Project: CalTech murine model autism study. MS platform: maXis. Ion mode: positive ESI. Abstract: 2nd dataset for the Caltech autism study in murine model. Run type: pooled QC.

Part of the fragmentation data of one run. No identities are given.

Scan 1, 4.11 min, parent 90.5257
87.003: 100
79.009: 9
82.997: 7

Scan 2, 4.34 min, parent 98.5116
96.011: 100
87.004: 93
86.006: 80
77.997: 45

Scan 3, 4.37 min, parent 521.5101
503.295: 100
498.489: 58
133.088: 34
444.309: 32
397.078: 32
338.963: 31
477.220: 31
428.886: 30
504.297: 30
498.976: 29
236.956: 27
410.337: 25
471.237: 24
136.006: 21
239.062: 21
254.852: 21
349.997: 21
367.875: 21
371.995: 21
227.929: 20
347.022: 20
403.951: 20

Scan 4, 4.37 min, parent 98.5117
90.950: 100
81.032: 97
96.010: 97
97.008: 97
87.003: 94
80.982: 79

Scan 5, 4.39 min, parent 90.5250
87.004: 100
88.022: 38
86.019: 18
79.018: 14
77.999: 14
89.013: 8

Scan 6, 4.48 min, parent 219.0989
219.096: 100
195.019: 19
158.994: 16
190.982: 12
129.069: 11
116.982: 9
203.041: 9
217.030: 9
110.970: 8
102.971: 8
159.072: 8
188.988: 7
169.938: 7
177.020: 7
112.920: 7
177.000: 6
194.994: 6
145.051: 6
195.958: 6
98.972: 6
146.995: 6
196.951: 5

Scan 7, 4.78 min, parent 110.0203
87.003: 100
107.026: 59
96.009: 58
99.011: 45
89.012: 31
86.027: 23
98.013: 23
108.038: 19

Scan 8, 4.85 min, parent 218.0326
135.003: 100
98.977: 76
175.076: 49
100.992: 44
158.995: 42
195.010: 41
116.973: 40
197.009: 39
105.990: 38
200.970: 38
175.874: 35
116.987: 32
140.000: 31
212.002: 30
182.990: 29
134.962: 27
149.985: 27
118.917: 25
177.958: 25
210.991: 25
136.924: 23
194.977: 23

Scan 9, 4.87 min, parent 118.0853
118.084: 100
74.937: 4
98.968: 4

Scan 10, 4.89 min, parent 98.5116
87.003: 100
96.008: 88
77.997: 43
86.023: 37

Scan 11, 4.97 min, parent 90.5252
87.003: 100
88.021: 47
82.995: 15
79.016: 14

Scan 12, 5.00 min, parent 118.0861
118.084: 100
107.041: 12
98.009: 10
75.025: 6
98.976: 5
99.010: 5

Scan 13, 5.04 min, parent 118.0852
118.086: 100
90.901: 8

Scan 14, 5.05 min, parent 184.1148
161.099: 100
184.115: 53
179.110: 33
156.135: 31
75.025: 27
143.089: 24
97.969: 22
161.997: 21
160.051: 20
81.069: 19
160.079: 19
77.002: 16
159.969: 12
165.022: 12
111.005: 12
162.991: 12
142.031: 11
163.018: 11
159.001: 10
144.035: 10
125.075: 10
145.057: 10

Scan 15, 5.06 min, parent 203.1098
185.097: 100
203.109: 79
175.006: 19
186.063: 14
143.088: 12
163.969: 12
178.972: 12
125.075: 11
135.001: 11
185.071: 11
118.941: 10
101.008: 10
114.967: 9
152.975: 8
199.013: 8
100.991: 8
161.945: 8
162.101: 8
163.114: 8
101.945: 8
169.011: 6
171.037: 4

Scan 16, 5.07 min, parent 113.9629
113.963: 100
90.950: 26
98.968: 16
110.977: 16
100.946: 12

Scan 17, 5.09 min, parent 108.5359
87.003: 100
77.998: 24
96.010: 18
98.013: 9
82.997: 8
97.000: 8
99.948: 4

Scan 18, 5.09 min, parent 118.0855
118.084: 100
106.040: 15
98.978: 13
115.052: 10
95.023: 8

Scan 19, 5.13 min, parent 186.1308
163.115: 100
98.975: 63
145.107: 37
186.132: 33
176.022: 27
158.009: 23
181.124: 23
99.060: 20
127.086: 19
83.083: 18
164.029: 18
75.025: 17
125.991: 17
100.991: 16
118.938: 16
135.027: 15
134.991: 14
144.061: 13
113.963: 12
116.994: 12
163.015: 12
132.031: 12

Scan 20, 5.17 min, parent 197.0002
173.985: 100
155.972: 65
132.958: 27
146.996: 16
151.132: 14
143.061: 13
161.132: 13
178.029: 13
169.991: 12
177.025: 11
197.000: 11
113.939: 10
133.065: 10
157.011: 10
171.004: 10
191.017: 10
151.025: 10
153.993: 10
133.958: 9
155.035: 9
160.947: 9
179.108: 9

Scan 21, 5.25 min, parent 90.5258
87.004: 100
78.000: 19
88.024: 12
79.018: 8

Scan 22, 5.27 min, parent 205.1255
205.126: 100
183.020: 29
187.113: 23
147.086: 18
177.029: 18
110.029: 17
164.028: 14
140.968: 13
187.061: 13
115.008: 13
144.992: 12
159.007: 12
185.036: 11
115.051: 11
183.985: 11
171.013: 11
182.000: 11
98.984: 10
146.105: 10
127.023: 8
98.968: 8
163.111: 8

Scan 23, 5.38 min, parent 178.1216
178.124: 100
98.975: 10
159.009: 9
156.067: 8
148.055: 7
97.992: 7
132.086: 6
133.974: 6
133.103: 6
165.007: 6
135.103: 6
163.054: 5
91.057: 5
151.022: 5
158.012: 5
141.992: 4

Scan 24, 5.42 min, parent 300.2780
300.279: 100
140.146: 21
263.736: 12
298.008: 9
226.044: 8
257.246: 7
261.180: 7
230.026: 6
235.165: 6
295.166: 5
130.037: 5
257.179: 5
245.225: 5
236.176: 5
241.128: 5
266.935: 5
243.052: 4
120.962: 4
136.904: 4
258.007: 4
259.004: 4
254.253: 3

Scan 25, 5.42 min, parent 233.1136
233.115: 100
202.995: 17
191.004: 14
197.002: 10
157.124: 9
159.014: 8
192.921: 8
185.019: 7
192.959: 7
123.048: 6
160.056: 6
214.958: 6
168.947: 5
226.967: 5
132.957: 5
209.962: 4

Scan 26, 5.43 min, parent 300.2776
300.279: 100
140.146: 18
209.152: 11
250.251: 6
241.963: 5
263.707: 5
158.025: 5
211.982: 5
269.056: 5
282.079: 5
259.041: 4
176.093: 4
184.969: 4
217.041: 4
279.114: 4
298.199: 4
85.026: 4
200.111: 4
259.077: 4
154.931: 3
210.157: 3
249.056: 3

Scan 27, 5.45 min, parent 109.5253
87.005: 100
77.999: 27
96.010: 27
98.014: 13
77.001: 8
87.070: 7
95.987: 6
95.010: 4

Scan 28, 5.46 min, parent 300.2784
300.279: 100
270.031: 13
209.150: 12
80.945: 12
202.873: 11
264.260: 10
140.136: 9
93.020: 9
257.073: 8
228.172: 7
255.998: 7
259.164: 7
192.926: 7
256.957: 7
140.995: 7
141.151: 7
246.984: 7
203.061: 6
233.109: 6
273.105: 6
200.932: 6
253.035: 6

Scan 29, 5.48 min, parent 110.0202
87.003: 100
99.013: 93
86.009: 64
98.018: 45
96.008: 41
107.014: 33
93.043: 27
77.999: 26
98.989: 23
90.947: 19

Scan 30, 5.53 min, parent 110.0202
87.004: 100
86.005: 21
99.014: 18
96.007: 13

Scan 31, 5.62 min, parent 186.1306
163.115: 100
186.133: 92
158.014: 41
145.103: 37
164.033: 28
117.977: 22
144.987: 21
98.974: 19
127.095: 19
144.020: 16
183.125: 16
145.008: 15
163.014: 15
143.039: 14
124.091: 14
119.043: 13
164.121: 11
177.010: 11
137.135: 11
102.973: 10
113.967: 10
181.016: 10

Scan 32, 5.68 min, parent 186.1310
163.114: 100
181.126: 38
145.103: 32
146.016: 30
186.133: 28
164.031: 20
144.978: 15
155.061: 14
75.028: 10
165.068: 9
176.034: 9
117.027: 8
127.095: 8
98.974: 8
161.996: 8
123.022: 7
163.008: 7
149.022: 7
162.987: 7
102.967: 6
171.086: 6
135.002: 6

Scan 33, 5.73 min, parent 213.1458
213.147: 100
164.030: 12
150.970: 11
191.992: 10
114.056: 9
84.959: 8
201.046: 8
201.077: 8
147.952: 8
126.965: 7
125.983: 6
83.020: 6
139.105: 6
149.937: 6
191.950: 5
129.052: 5
200.023: 5
132.956: 4
177.068: 4
172.019: 3
203.910: 3

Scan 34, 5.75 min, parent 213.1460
213.143: 100
84.959: 20
146.018: 12
124.046: 11
163.989: 11
137.058: 11
150.970: 10
86.047: 9
143.995: 9
165.081: 9
131.931: 8
172.966: 8
147.988: 7
167.028: 7
191.970: 6
209.024: 6
204.931: 5
162.002: 5

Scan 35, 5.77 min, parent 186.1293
186.130: 100
163.116: 89
127.092: 31
164.032: 26
181.012: 23
144.985: 19
140.003: 18
171.080: 16
145.111: 15
181.034: 14
125.032: 13
146.023: 13
75.024: 12
159.174: 12
163.001: 12
146.105: 10
163.017: 10
183.009: 10
128.954: 9
145.971: 9
172.000: 9
86.896: 8

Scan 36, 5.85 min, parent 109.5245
87.005: 100
86.006: 31
95.012: 18
99.949: 17
77.998: 15
95.027: 13

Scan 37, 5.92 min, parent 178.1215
178.120: 100
98.974: 23
156.046: 14
136.928: 13
150.098: 12
168.016: 9
137.991: 8
159.007: 8
165.006: 8
119.048: 8
140.995: 7
119.027: 7
91.056: 6
100.023: 6
105.012: 4

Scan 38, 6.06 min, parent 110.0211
87.004: 100
96.010: 40
77.998: 35
99.010: 24
98.013: 14
86.007: 9
97.010: 9
95.012: 6
90.946: 5
76.003: 4
85.963: 4
90.008: 4
105.017: 4
88.003: 4
76.997: 3
79.021: 3
95.030: 3
110.021: 3
78.998: 3
100.008: 3

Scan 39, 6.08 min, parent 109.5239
87.004: 100
96.010: 74
78.000: 42
90.989: 14
86.008: 13
98.017: 12
82.990: 11
81.994: 9
88.001: 9
91.903: 7

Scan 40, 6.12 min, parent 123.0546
123.054: 100
117.955: 5
99.949: 5
80.051: 4
104.012: 4
80.040: 4
88.023: 4
101.984: 4
113.964: 3

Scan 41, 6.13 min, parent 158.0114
98.976: 100
116.984: 34
117.068: 31
133.992: 21
115.956: 20
136.039: 19
95.051: 16
139.111: 15
134.006: 14
131.970: 12
100.956: 12
140.967: 12
118.863: 9
129.005: 7

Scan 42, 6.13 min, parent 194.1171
194.115: 100
135.042: 30
157.005: 11
128.985: 10
151.109: 10
99.986: 8
135.020: 8
115.004: 7
115.963: 7
176.990: 7
150.145: 7
154.970: 7
191.038: 4

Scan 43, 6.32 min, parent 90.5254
88.023: 100
87.003: 93
79.017: 26
78.000: 18
79.001: 9

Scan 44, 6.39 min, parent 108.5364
87.007: 100
86.006: 54
104.029: 24

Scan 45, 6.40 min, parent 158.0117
116.988: 100
155.018: 58
127.040: 56
102.093: 53
117.070: 53
134.997: 53
106.990: 49
133.958: 44
84.044: 42
117.951: 39
125.012: 37
142.995: 35
134.010: 33
98.985: 30
134.961: 30
98.971: 23
136.098: 21

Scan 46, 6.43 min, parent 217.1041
217.103: 100
98.975: 27
176.025: 24
125.035: 17
116.988: 13
140.001: 13
165.008: 13
158.014: 12
177.022: 11
192.994: 11
174.992: 10
194.985: 10
132.953: 10
170.980: 10
190.108: 10
133.921: 10
134.964: 10
176.955: 10
134.885: 9
135.000: 9
210.934: 9
192.974: 9

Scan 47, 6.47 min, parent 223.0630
223.063: 100
207.032: 54
191.000: 20
208.028: 18
206.033: 18
192.001: 17
160.016: 14
199.992: 13
158.968: 12
160.953: 11
209.013: 11
194.999: 10
197.995: 10
169.012: 9
176.020: 9
110.102: 9
205.161: 8
210.016: 8
194.971: 7
142.978: 6
179.106: 6
197.969: 6

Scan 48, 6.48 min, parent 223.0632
223.062: 100
207.029: 30
140.994: 26
98.968: 23
209.014: 23
112.924: 16
200.991: 16
191.991: 15
100.014: 13
160.014: 12
203.992: 12
205.190: 12
135.036: 12
192.944: 12
198.017: 11
201.097: 11
219.097: 11
91.051: 10
123.119: 10
149.024: 10
163.003: 10
163.076: 10

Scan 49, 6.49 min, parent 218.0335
194.017: 100
158.012: 84
98.974: 82
177.000: 78
168.989: 57
116.991: 55
211.967: 47
156.886: 41
203.975: 39
176.006: 33
200.976: 25
212.990: 24

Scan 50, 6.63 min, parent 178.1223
178.124: 100
109.101: 13
98.976: 13
142.950: 12
116.032: 11
140.995: 11
119.050: 10
131.107: 10
158.994: 10
163.993: 9
140.001: 9
173.985: 9
153.937: 7
137.086: 5

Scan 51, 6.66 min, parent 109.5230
96.007: 100
88.005: 57
87.003: 49
77.000: 36
107.017: 35
77.998: 26
99.989: 12

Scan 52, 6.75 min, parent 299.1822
299.184: 100
256.003: 18
151.117: 14
285.225: 11
143.982: 11
280.105: 11
263.158: 10
184.991: 9
291.116: 9
289.024: 8
125.029: 8
133.097: 8
198.006: 8
286.967: 8
290.938: 8
117.013: 7
174.058: 7
256.095: 7
275.075: 7
280.256: 7
137.096: 7
229.104: 7

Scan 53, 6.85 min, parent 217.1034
217.104: 100
139.997: 20
98.975: 17
157.014: 14
193.005: 14
194.042: 14
168.010: 12
139.981: 11
177.018: 11
135.926: 9
155.969: 9
192.977: 9
128.985: 9
116.000: 8
149.087: 8
132.959: 7
195.006: 7
195.979: 5

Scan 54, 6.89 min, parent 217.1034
217.103: 100
158.008: 12
98.975: 11
148.001: 10
185.072: 10
130.082: 9
195.030: 9
151.979: 8
135.926: 7
147.016: 7
169.946: 6
170.991: 6
172.053: 6
90.947: 6
100.993: 6
175.952: 6
173.115: 6
176.989: 6
174.958: 5
117.967: 5
192.989: 5
140.000: 5

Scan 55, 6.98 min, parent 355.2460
355.242: 100
128.001: 10
353.085: 10
227.057: 10
324.008: 9
319.192: 9
322.935: 9
311.206: 9
200.944: 8
314.695: 8
237.140: 8
272.870: 8
312.007: 8
317.169: 8
329.929: 8
349.068: 8
351.039: 8
246.075: 7
291.012: 7
148.088: 7
177.087: 7
340.203: 7

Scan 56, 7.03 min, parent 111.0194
87.004: 100
88.004: 54
99.013: 36
97.010: 34
109.019: 28
101.011: 25
105.012: 19
94.024: 19
78.999: 18
96.007: 18
98.018: 16
92.898: 15
89.014: 14
100.013: 14
106.012: 14
97.991: 11

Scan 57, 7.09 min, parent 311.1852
311.181: 100
237.108: 57
209.114: 37
309.138: 23
111.040: 22
255.115: 18
153.055: 18
307.143: 17
190.145: 16
264.015: 16
197.070: 16
274.103: 16
293.170: 16
246.955: 15
276.027: 14
280.990: 14
161.020: 14
287.982: 14
167.010: 13
305.007: 13
212.887: 13
248.967: 13

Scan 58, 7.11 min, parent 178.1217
178.121: 100
97.991: 17
119.049: 16
163.982: 10
139.029: 10
147.058: 10
166.049: 9
115.963: 8
155.978: 8
159.010: 7
140.994: 7
135.968: 6
158.975: 6
153.938: 5

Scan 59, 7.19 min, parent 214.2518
214.250: 100
191.971: 15
165.009: 13
97.065: 13
192.965: 10
192.992: 10
196.107: 9
150.969: 9
133.050: 8
174.948: 8
132.969: 7
160.980: 7
131.928: 6
155.014: 6
129.072: 6
149.958: 6
171.958: 5
197.107: 5
124.117: 5
173.127: 5
149.994: 3
152.944: 3

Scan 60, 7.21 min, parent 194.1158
194.114: 100
135.042: 25
152.969: 14
191.091: 11
149.999: 11
182.026: 10
179.999: 10
182.008: 10
152.002: 9
157.958: 8
110.937: 8
111.949: 8
148.081: 8
173.065: 8
107.043: 7
153.055: 7
156.973: 7
161.994: 7
167.960: 7
153.946: 7
180.995: 7
153.920: 6
